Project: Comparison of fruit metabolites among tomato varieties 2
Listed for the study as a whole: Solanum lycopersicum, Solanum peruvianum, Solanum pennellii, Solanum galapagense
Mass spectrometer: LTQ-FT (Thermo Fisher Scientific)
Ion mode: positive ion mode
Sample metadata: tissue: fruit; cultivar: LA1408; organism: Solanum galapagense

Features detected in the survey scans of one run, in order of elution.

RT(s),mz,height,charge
1664,927.364,1.9e4,-
1664,198.185,1.5e4,-
1664,810.931,8.4e3,-
1666,142.097,6.3e4,-
1668,391.284,1.1e4,-
1668,380.039,7.4e3,-
1670,607.263,9.4e3,-
1670,324.207,8.1e3,-
1670,195.088,7.8e3,-
1672,1123.674,3.1e4,-
1672,143.118,1.1e4,-
1672,379.031,5.3e3,-
1674,1123.638,7.4e3,-
1674,1101.661,5.9e3,-
1676,469.353,2.4e4,-
1678,818.912,1.3e4,-
1678,378.045,6.0e3,-
1681,541.281,2.8e4,-
1681,377.035,6.7e3,-
1681,236.177,5.8e3,-
1681,811.377,5.5e3,-
1683,239.212,1.2e4,-
1683,143.060,8.3e3,-
1685,249.206,2.7e4,-
1685,551.852,6.0e3,-
1687,207.159,1.1e4,-
1689,266.232,3.2e4,-
1689,759.571,1.5e4,-
1691,224.186,1.7e4,-
1691,818.410,1.7e4,-
1691,198.185,1.2e4,-
1694,271.188,1.5e4,-
1697,273.083,3.9e4,-
1697,810.377,2.1e4,-
1697,381.035,2.0e4,-
1700,273.341,2.2e4,-
1702,409.047,3.8e4,-
1702,1495.779,3.2e4,-
1714,469.353,2.7e4,-
1716,380.042,7.1e3,-
